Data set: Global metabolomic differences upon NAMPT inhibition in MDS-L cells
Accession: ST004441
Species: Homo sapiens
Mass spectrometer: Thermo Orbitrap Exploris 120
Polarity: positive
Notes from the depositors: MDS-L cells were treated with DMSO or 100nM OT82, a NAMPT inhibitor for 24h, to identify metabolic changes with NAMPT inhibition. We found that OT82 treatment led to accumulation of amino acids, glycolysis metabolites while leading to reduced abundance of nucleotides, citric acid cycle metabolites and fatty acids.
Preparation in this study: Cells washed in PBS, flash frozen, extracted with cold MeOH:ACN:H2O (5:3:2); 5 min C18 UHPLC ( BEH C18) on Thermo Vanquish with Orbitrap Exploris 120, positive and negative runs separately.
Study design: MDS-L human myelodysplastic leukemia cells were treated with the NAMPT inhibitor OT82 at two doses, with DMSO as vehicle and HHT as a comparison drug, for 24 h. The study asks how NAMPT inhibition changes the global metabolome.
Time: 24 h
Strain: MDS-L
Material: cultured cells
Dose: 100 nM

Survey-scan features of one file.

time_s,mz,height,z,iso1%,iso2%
253,89.003,7.2e4,-,-,-
253,92.014,6.0e4,-,-,-
253,135.907,5.5e4,-,-,-
253,272.902,3.7e4,-,-,-
253,102.533,4.0e4,-,-,-
253,159.962,1.9e5,-,-,-
253,149.956,1.2e5,-,-,-
253,78.500,8.9e4,-,-,-
253,294.863,8.8e4,-,-,-
253,247.468,7.5e4,-,-,-
253,119.536,6.7e4,-,-,-
253,203.931,5.0e4,-,-,-
253,284.911,4.1e4,-,-,-
253,114.972,4.0e5,-,-,-
253,119.029,2.0e5,-,-,-
253,101.011,6.9e4,-,-,-
253,190.979,4.6e4,-,-,-
253,132.035,4.2e4,-,-,-
253,157.976,3.7e4,-,-,-
253,149.978,3.5e4,-,-,-
254,113.029,1.7e5,-,-,-
254,274.901,9.5e4,-,-,-
254,302.896,9.3e4,-,-,-
254,83.038,7.1e4,-,-,-
254,154.475,6.9e4,-,-,-
254,120.089,5.8e4,-,-,-
254,317.900,5.3e4,-,-,-
254,135.945,5.2e4,-,-,-
254,139.018,5.0e4,-,-,-
254,249.970,4.3e4,-,-,-
254,204.088,3.5e4,-,-,-
254,177.972,3.5e4,-,-,-
254,227.983,2.2e5,-,-,-
254,96.961,1.4e5,-,-,-
254,404.817,1.4e5,-,-,-
254,197.992,1.2e5,-,-,-
254,200.991,1.1e5,-,-,-
254,359.938,9.0e4,-,-,-
254,173.985,7.8e4,-,-,-
254,158.081,5.1e4,-,-,-
254,189.980,3.8e4,-,-,-
254,217.998,1.5e5,-,-,-
254,101.012,1.4e5,-,-,-
254,110.009,8.7e4,-,-,-
254,290.913,6.2e4,-,-,-
254,174.957,4.8e4,-,-,-
254,130.979,4.2e4,-,-,-
254,409.900,3.9e4,-,-,-
254,98.532,3.4e4,-,-,-
254,203.086,2.2e5,-,-,-
254,87.505,5.8e4,-,-,-
254,104.031,5.7e4,-,-,-
254,331.916,4.7e4,-,-,-
254,98.499,4.0e4,-,-,-
254,297.918,3.7e4,-,-,-
254,251.929,3.2e4,-,-,-
255,185.081,5.0e4,-,-,-
255,151.937,4.6e4,-,-,-
255,169.002,3.8e4,-,-,-
255,354.874,3.6e4,-,-,-
255,91.505,3.7e5,-,-,-
255,190.993,6.3e4,-,-,-
255,578.926,5.6e4,-,-,-
255,264.873,5.5e4,-,-,-
255,137.483,5.1e4,-,-,-
255,119.029,2.0e5,-,-,-
255,83.086,5.7e4,-,-,-
255,179.064,4.7e4,-,-,-
255,153.998,4.6e4,-,-,-
255,130.979,4.4e4,-,-,-
255,271.894,3.9e4,-,-,-
255,142.978,3.8e4,-,-,-
255,169.086,3.8e4,-,-,-
255,201.976,3.5e4,-,-,-
255,187.984,3.3e4,-,-,-
255,519.139,3.2e4,-,-,-
255,357.448,6.9e4,-,-,-
255,261.491,6.8e4,-,-,-
255,146.973,5.2e4,-,-,-
255,329.918,4.7e4,-,-,-
255,140.951,3.5e4,-,-,-
255,135.992,3.1e4,-,-,-
256,105.520,4.2e5,-,-,-
256,201.984,4.4e4,-,-,-
256,143.963,4.1e4,-,-,-
256,114.066,3.5e4,-,-,-
256,103.956,3.0e4,-,-,-
256,98.016,1.9e5,-,-,-
256,101.012,1.1e5,-,-,-
256,217.003,9.2e4,-,-,-
256,69.495,5.1e4,-,-,-
256,261.465,5.1e4,-,-,-
256,114.961,6.4e4,-,-,-
256,103.039,6.1e4,-,-,-
256,301.976,4.3e4,-,-,-
256,102.553,4.1e4,-,-,-
257,104.522,4.0e4,-,-,-
257,102.509,1.0e5,-,-,-
257,98.016,2.2e5,-,-,-
257,289.966,1.2e5,-,-,-
257,99.516,1.1e5,-,-,-
257,113.029,1.0e5,-,-,-
257,69.495,5.6e4,-,-,-
257,359.938,4.8e4,-,-,-
257,297.243,3.8e4,-,-,-
257,173.959,3.4e4,-,-,-
257,156.991,4.9e5,-,-,-
257,92.522,7.0e4,-,-,-
257,172.991,5.5e4,-,-,-
257,251.929,3.2e4,-,-,-
258,318.792,5.4e4,-,-,-
258,356.955,4.6e4,-,-,-
258,172.153,4.3e4,-,-,-
258,190.979,3.7e4,-,-,-
258,275.960,3.4e4,-,-,-
258,336.935,4.5e4,-,-,-
258,101.012,1.2e5,-,-,-
258,172.996,7.6e4,-,-,-
258,96.011,6.5e4,-,-,-
258,295.871,4.6e4,-,-,-
258,313.929,4.3e4,-,-,-
258,264.873,4.1e4,-,-,-
258,160.984,4.1e4,-,-,-
258,128.107,3.0e4,-,-,-
258,249.593,6.7e4,-,-,-
258,163.491,4.4e4,-,-,-
258,199.996,3.6e4,-,-,-
258,134.973,3.6e4,-,-,-
259,100.014,3.0e5,-,-,-
259,130.979,4.4e4,-,-,-
259,281.248,3.0e4,-,-,-
259,102.011,3.0e4,-,-,-
259,78.500,7.0e4,-,-,-
259,288.892,6.3e4,-,-,-
259,248.901,4.5e4,-,-,-
259,87.505,4.0e4,-,-,-
259,129.018,3.8e4,-,-,-
259,155.070,3.5e4,-,-,-
259,143.959,1.3e5,-,-,-
259,188.979,7.3e4,-,-,-
259,72.937,6.8e4,-,-,-
259,179.493,5.8e4,-,-,-
259,79.997,4.3e4,-,-,-
259,233.470,4.0e4,-,-,-
259,146.973,3.6e4,-,-,-
259,177.973,3.6e4,-,-,-
259,206.938,3.5e4,-,-,-
259,222.112,3.2e4,-,-,-
259,152.071,3.2e4,-,-,-
260,195.102,6.8e4,-,-,-
260,93.004,5.6e4,-,-,-
260,154.486,3.5e4,-,-,-
260,119.517,7.3e4,-,-,-
260,339.860,3.7e4,-,-,-
260,92.014,3.6e4,-,-,-
260,117.538,3.4e4,-,-,-
261,119.029,1.8e5,-,-,-
261,165.994,4.8e4,-,-,-
261,118.030,4.3e4,-,-,-
261,207.985,4.0e4,-,-,-
261,231.916,3.9e4,-,-,-
261,358.454,3.7e4,-,-,-
261,83.517,3.3e4,-,-,-
261,111.522,4.1e5,-,-,-
261,91.505,3.3e5,-,-,-
261,78.500,6.0e4,-,-,-
261,112.021,4.8e4,-,-,-
261,106.022,4.6e4,-,-,-
261,160.965,4.5e4,-,-,-
261,115.050,3.4e4,-,-,-
261,181.996,1.2e5,-,-,-
261,133.975,1.0e5,-,-,-
261,101.012,1.0e5,-,-,-
262,156.991,3.2e5,-,-,-
262,104.031,4.9e4,-,-,-
262,194.118,3.9e4,-,-,-
262,295.871,3.4e4,-,-,-
262,187.097,3.3e4,-,-,-
262,100.014,2.3e5,-,-,-
262,98.016,1.4e5,-,-,-
262,176.950,4.5e4,-,-,-
262,331.916,4.0e4,-,-,-
262,189.008,4.7e4,-,-,-
262,146.053,4.5e4,-,-,-
262,155.070,4.1e4,-,-,-
262,166.004,3.3e4,-,-,-
262,142.050,3.1e4,-,-,-
262,99.515,7.6e4,-,-,-
262,87.506,6.4e4,-,-,-
262,277.860,5.1e4,-,-,-
262,132.066,4.3e4,-,-,-
262,248.901,4.2e4,-,-,-
263,113.029,8.6e4,-,-,-
263,154.979,4.3e4,-,-,-
263,273.892,4.2e4,-,-,-
263,249.970,3.4e4,-,-,-
263,127.039,4.1e5,-,-,-
263,119.086,4.1e5,-,-,-
263,143.959,9.9e4,-,-,-
263,119.517,5.9e4,-,-,-
263,359.938,4.5e4,-,-,-
263,158.972,4.1e4,-,-,-
263,251.929,3.0e4,-,-,-
263,112.520,1.6e5,-,-,-
263,89.003,4.6e4,-,-,-
263,157.086,3.6e4,-,-,-
263,186.131,3.4e4,-,-,-
264,98.016,1.1e5,-,-,-
264,289.889,4.8e4,-,-,-
264,69.495,4.6e4,-,-,-
264,96.011,4.1e4,-,-,-
264,88.004,6.4e4,-,-,-
264,179.991,3.4e4,-,-,-
264,161.494,3.3e4,-,-,-
264,86.060,3.1e4,-,-,-
265,143.959,8.7e4,-,-,-
265,200.991,5.1e4,-,-,-
265,137.964,3.9e4,-,-,-
265,114.066,3.7e4,-,-,-
265,190.979,3.1e4,-,-,-
265,113.035,3.0e4,-,-,-
265,92.006,3.3e4,-,-,-
265,98.016,1.0e5,-,-,-
265,72.937,5.7e4,-,-,-
265,69.994,4.9e4,-,-,-
265,139.041,4.0e4,-,-,-
265,73.065,3.3e4,-,-,-
265,91.505,3.1e5,-,-,-
265,177.975,4.0e4,-,-,-
265,236.957,3.9e4,-,-,-
266,119.029,1.3e5,-,-,-
266,78.500,4.6e4,-,-,-
266,131.162,3.8e4,-,-,-
266,92.014,3.5e4,-,-,-
266,160.097,3.4e4,-,-,-
266,93.004,3.2e4,-,-,-
266,110.009,3.2e4,-,-,-
266,271.894,3.1e4,-,-,-
266,391.284,3.7e4,-,-,-
266,133.927,3.6e4,-,-,-
266,91.009,6.1e4,-,-,-
266,270.887,3.3e4,-,-,-
267,112.021,4.1e4,-,-,-
267,101.060,3.4e4,-,-,-
267,143.959,9.7e4,-,-,-
267,181.996,9.2e4,-,-,-
267,90.510,3.9e4,-,-,-
267,213.946,3.5e4,-,-,-
267,69.495,2.9e4,-,-,-
267,98.016,8.3e4,-,-,-
267,85.029,3.9e4,-,-,-
267,113.035,3.5e4,-,-,-
267,243.159,3.0e4,-,-,-
268,91.028,1.5e5,-,-,-
268,179.064,3.8e4,-,-,-
268,119.957,3.5e4,-,-,-
268,170.469,3.0e4,-,-,-
268,195.993,4.3e5,1,9,-
268,72.937,4.1e4,-,-,-
268,155.967,3.0e4,-,-,-
268,179.991,2.9e4,-,-,-
268,134.973,3.8e4,-,-,-
268,200.991,3.7e4,-,-,-
268,160.965,3.5e4,-,-,-
269,112.520,1.2e5,-,-,-
269,181.996,7.9e4,-,-,-
269,117.025,4.5e4,-,-,-
269,117.028,2.9e4,-,-,-
269,115.964,3.8e5,-,-,-
269,91.025,3.2e4,-,-,-
269,98.016,9.1e4,-,-,-
269,96.515,3.5e4,-,-,-
269,87.506,3.3e4,-,-,-
269,119.517,3.1e4,-,-,-
270,161.096,3.0e4,-,-,-
270,172.996,4.7e4,-,-,-
270,86.060,3.7e4,-,-,-
270,271.894,3.5e4,-,-,-
270,86.506,3.1e4,-,-,-
270,146.961,2.9e4,-,-,-
270,86.097,2.9e4,-,-,-
270,114.972,3.4e5,-,-,-
270,135.945,3.8e4,-,-,-
270,156.991,2.3e5,-,-,-
270,159.065,3.0e4,-,-,-
271,170.469,3.2e4,-,-,-
271,351.436,4.5e4,-,-,-
271,270.910,3.6e4,-,-,-
271,519.139,3.3e4,-,-,-
271,261.491,3.2e4,-,-,-
272,181.996,4.7e4,-,-,-
272,224.465,3.7e4,-,-,-
272,166.991,3.6e4,-,-,-
272,70.013,2.5e5,-,-,-
272,98.016,8.6e4,-,-,-
272,113.029,6.1e4,-,-,-
272,119.517,2.9e4,-,-,-
272,143.959,9.4e4,-,-,-
272,120.027,3.4e4,-,-,-
272,117.982,3.0e4,-,-,-
273,115.964,3.4e5,-,-,-
273,100.014,2.4e5,-,-,-
273,87.505,3.6e4,-,-,-
273,120.026,3.4e4,-,-,-
273,417.212,3.1e4,-,-,-
273,370.355,3.2e4,-,-,-
273,172.152,3.0e4,-,-,-
273,201.008,3.0e4,-,-,-
274,98.016,6.4e4,-,-,-
274,101.060,4.8e4,-,-,-
274,101.011,8.3e4,-,-,-
274,172.996,3.9e4,-,-,-
274,91.025,3.1e4,-,-,-
274,140.070,2.9e4,-,-,-
274,68.993,4.5e5,-,-,-
274,79.520,3.4e4,-,-,-
274,100.033,3.2e4,-,-,-
275,106.022,3.5e4,-,-,-
275,252.886,3.9e4,-,-,-
275,200.991,3.3e4,-,-,-
275,181.996,7.8e4,-,-,-
275,79.021,5.5e4,-,-,-
275,231.916,5.2e4,-,-,-
276,101.011,7.7e4,-,-,-
277,111.044,4.5e4,-,-,-
277,142.086,3.2e4,-,-,-
277,115.964,2.8e5,-,-,-
277,113.029,6.6e4,-,-,-
277,181.996,5.8e4,-,-,-
277,172.996,3.2e4,-,-,-
277,256.264,2.9e4,-,-,-
277,128.107,3.4e4,-,-,-
278,87.505,3.0e4,-,-,-
278,89.011,4.1e4,-,-,-
278,115.964,2.7e5,-,-,-
279,258.886,3.3e4,-,-,-
279,125.530,3.5e4,-,-,-
279,112.021,3.0e4,-,-,-
279,181.996,5.6e4,-,-,-
280,119.029,7.6e4,-,-,-
280,177.975,3.6e4,-,-,-
280,87.505,3.4e4,-,-,-
280,351.437,3.6e4,-,-,-
280,249.939,3.1e4,-,-,-
281,119.029,6.2e4,-,-,-
281,101.012,7.7e4,-,-,-
281,113.030,4.4e4,-,-,-
281,153.091,2.9e4,-,-,-
281,91.028,1.2e5,-,-,-
281,78.500,3.0e4,-,-,-
281,142.050,3.0e4,-,-,-
281,69.994,4.1e4,-,-,-
282,87.506,3.7e4,-,-,-
282,101.012,8.2e4,-,-,-
282,148.958,4.0e4,-,-,-
282,131.082,3.2e4,-,-,-
282,200.991,3.0e4,-,-,-
283,247.943,3.1e4,-,-,-
283,74.032,3.0e4,-,-,-
283,91.543,2.9e4,-,-,-
284,129.055,7.3e4,-,-,-
284,101.012,8.0e4,-,-,-
285,118.086,2.9e5,-,-,-
285,112.520,6.8e4,-,-,-
286,98.016,4.4e4,-,-,-
286,181.996,4.1e4,-,-,-
286,101.012,6.6e4,-,-,-
287,119.029,4.8e4,-,-,-
287,181.996,5.1e4,-,-,-
287,179.493,3.8e4,-,-,-
288,125.536,3.2e4,-,-,-
288,119.029,6.0e4,-,-,-
288,101.012,6.2e4,-,-,-
288,171.100,3.3e4,-,-,-
288,87.506,3.5e4,-,-,-
289,98.016,4.9e4,-,-,-
289,111.044,3.6e4,-,-,-
289,291.378,3.1e4,-,-,-
290,167.977,3.8e4,-,-,-
290,101.011,6.1e4,-,-,-
290,79.520,2.9e4,-,-,-
291,162.949,3.0e4,-,-,-
291,172.996,3.1e4,-,-,-
291,143.959,9.3e4,-,-,-
291,101.012,7.0e4,-,-,-
291,85.065,2.9e4,-,-,-
292,71.029,6.1e4,-,-,-
292,249.939,3.0e4,-,-,-
292,95.044,3.2e4,-,-,-
292,140.071,2.9e4,-,-,-
294,119.029,5.5e4,-,-,-
295,114.017,3.7e4,-,-,-
295,87.506,3.7e4,-,-,-
295,129.055,7.1e4,-,-,-
295,119.029,5.6e4,-,-,-
296,254.378,2.9e4,-,-,-
298,98.016,3.6e4,-,-,-
298,101.012,8.0e4,-,-,-
298,249.957,3.0e4,-,-,-
